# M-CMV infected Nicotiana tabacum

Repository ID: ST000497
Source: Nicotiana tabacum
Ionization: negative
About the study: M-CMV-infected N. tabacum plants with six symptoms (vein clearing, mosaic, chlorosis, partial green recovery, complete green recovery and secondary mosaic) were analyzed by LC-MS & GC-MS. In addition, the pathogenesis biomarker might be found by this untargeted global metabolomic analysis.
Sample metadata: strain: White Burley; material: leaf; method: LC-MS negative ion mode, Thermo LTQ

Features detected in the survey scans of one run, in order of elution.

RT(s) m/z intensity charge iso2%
34 191.0 1.6e6 1 1
34 95.1 1.5e5 - -
34 382.7 4.4e4 1 -
34 381.9 9.4e3 - -
34 173.0 3.5e4 1 -
35 288.8 7.5e4 1 -
35 274.0 1.0e4 - -
36 132.9 4.7e6 1 -
36 194.8 4.3e5 1 -
36 230.9 1.7e5 - -
36 266.8 1.6e5 1 -
36 259.1 3.9e4 - -
36 275.0 3.2e4 - -
36 357.1 2.4e4 - -
36 364.3 2.1e4 - -
36 392.9 1.4e4 - -
36 117.1 1.7e5 1 -
36 115.0 1.2e5 1 -
36 144.9 9.0e4 - -
36 103.1 8.4e4 - -
36 292.7 5.0e4 - -
36 390.7 2.2e4 - -
36 328.7 2.2e4 - -
36 454.7 1.6e4 - -
36 206.9 1.1e4 - -
36 101.1 1.1e4 - -
36 552.7 9.5e3 - -
37 203.0 1.1e4 - -
37 123.4 1.1e4 - -
37 151.0 7.8e3 - -
37 146.0 4.2e5 1 -
37 132.2 3.7e5 - -
37 307.0 1.5e4 - -
37 333.1 1.5e4 - -
37 232.9 1.4e4 - -
37 278.8 8.2e3 - -
37 241.1 7.1e3 - -
37 134.9 7.5e5 1 3
37 96.9 5.6e5 1 29
37 208.9 2.0e5 1 4
37 196.9 7.4e4 1 -
37 105.1 4.8e4 - -
37 252.8 4.5e4 - -
37 80.9 3.3e4 - -
37 270.9 3.1e4 1 18
37 170.9 2.8e4 - -
37 229.0 1.9e4 - -
37 268.9 1.5e4 - -
37 175.0 1.2e4 - -
37 201.0 1.2e4 - -
37 327.1 1.2e4 - -
37 383.0 1.2e4 1 -
37 220.0 1.1e4 - -
37 438.9 1.0e4 - -
37 283.1 9.4e3 - -
37 405.0 8.2e3 - -
37 244.2 8.0e3 - -
37 291.0 7.8e3 - -
37 303.0 6.5e3 - -
38 234.9 3.0e4 - -
38 308.9 1.7e4 - -
38 254.0 1.5e4 - -
38 109.0 8.8e3 - -
38 247.0 8.4e3 - -
38 759.9 7.1e3 - -
38 310.8 7.0e3 - -
38 236.0 3.0e4 - -
38 236.9 2.2e4 - -
38 137.9 1.8e4 - -
38 336.8 1.3e4 - -
38 335.8 1.2e4 - -
38 309.9 1.1e4 - -
38 436.8 1.0e4 - -
38 292.0 9.0e3 - -
38 338.8 8.6e3 - -
38 237.9 8.5e3 - -
38 474.8 8.0e3 - -
38 334.9 7.3e3 - -
38 701.3 6.8e3 - -
38 718.0 6.4e3 1 -
39 337.9 1.1e4 - -
39 298.8 1.1e4 - -
39 538.8 7.2e3 - -
39 639.7 6.4e3 - -
39 674.7 6.3e3 - -
39 162.9 3.9e5 1 11
39 162.0 2.2e5 - -
39 125.0 1.1e5 1 -
39 263.8 8.2e4 1 18
39 262.8 7.4e4 - -
39 261.9 6.2e4 - -
39 364.8 4.2e4 - -
39 260.9 4.2e4 - -
39 465.7 4.0e4 1 26
39 363.7 4.0e4 - -
39 362.7 3.7e4 - -
39 464.6 2.4e4 - -
39 108.1 2.4e4 - -
39 131.0 2.3e4 - -
39 361.8 2.3e4 - -
39 566.8 2.2e4 1 -
39 360.7 2.0e4 - -
39 502.7 1.9e4 1 -
39 501.7 1.7e4 - -
39 565.7 1.5e4 - -
39 768.7 1.5e4 1 -
39 666.6 1.4e4 - -
39 463.6 1.3e4 - -
39 704.7 1.2e4 - -
39 603.7 1.2e4 1 -
39 462.8 1.1e4 - -
39 667.6 1.1e4 1 -
39 602.6 1.1e4 - -
39 703.6 9.9e3 - -
39 399.8 9.9e3 - -
39 601.6 9.1e3 - -
39 605.8 8.7e3 1 -
39 461.9 8.5e3 - -
39 669.7 8.3e3 1 -
39 869.5 8.3e3 - -
39 565.0 7.9e3 - -
39 706.7 7.7e3 1 -
39 504.8 7.6e3 1 -
39 568.8 7.5e3 1 -
39 767.5 7.4e3 - -
39 740.8 7.3e3 1 -
39 401.8 7.2e3 - -
39 599.4 6.7e3 1 -
39 770.7 6.6e3 1 -
39 130.1 6.3e3 - -
39 301.0 6.3e3 - -
40 124.0 6.3e5 - -
40 246.0 1.0e4 - -
40 689.9 6.7e3 - -
40 685.6 6.5e3 1 -
40 789.7 6.3e3 - -
40 249.1 1.3e5 1 -
40 145.0 4.7e4 - -
40 287.0 2.6e4 1 12
40 248.0 1.8e4 - -
40 386.9 9.0e3 - -
40 323.9 8.9e3 - -
40 245.0 8.5e3 - -
40 511.9 8.0e3 - -
40 385.9 6.3e3 - -
40 286.0 4.7e4 - -
40 332.2 2.5e4 - -
40 268.0 1.9e4 - -
40 511.0 1.2e4 - -
40 370.1 1.1e4 - -
40 305.2 1.1e4 - -
40 636.2 9.9e3 1 -
40 448.9 8.7e3 - -
40 322.0 8.4e3 - -
40 325.1 8.1e3 - -
41 186.0 9.0e5 1 3
41 373.2 1.8e5 1 9
41 411.1 7.4e4 1 15
41 372.2 6.0e4 - -
41 404.0 4.3e4 1 12
41 123.2 4.2e4 - -
41 184.2 3.1e4 - -
41 149.1 3.0e4 - -
41 222.1 2.9e4 - -
41 105.1 2.9e4 - -
41 232.1 2.9e4 - -
41 410.1 2.8e4 - -
41 167.1 2.5e4 - -
41 365.2 2.2e4 - -
41 341.2 1.7e4 - -
41 224.1 1.7e4 - -
41 168.2 1.7e4 - -
41 118.1 1.5e4 - -
41 371.1 1.3e4 - -
41 233.1 1.1e4 - -
41 285.1 1.0e4 - -
41 377.6 1.0e4 - -
41 433.1 9.9e3 - -
41 402.9 9.4e3 - -
41 230.1 9.4e3 - -
41 166.2 9.3e3 - -
41 82.9 8.4e3 - -
41 629.0 8.3e3 - -
41 104.1 7.9e3 - -
41 349.1 7.3e3 - -
41 342.1 7.0e3 - -
41 396.2 7.0e3 - -
41 442.0 7.0e3 - -
41 381.3 6.8e3 - -
41 179.1 4.9e5 1 3
41 185.1 1.6e5 - -
41 133.0 1.0e5 - -
41 366.1 9.8e4 1 -
41 359.0 2.5e4 - -
41 225.1 2.1e4 - -
41 215.1 1.5e4 - -
41 117.1 1.1e4 - -
41 397.0 1.1e4 - -
41 122.2 1.1e4 - -
41 395.0 1.0e4 - -
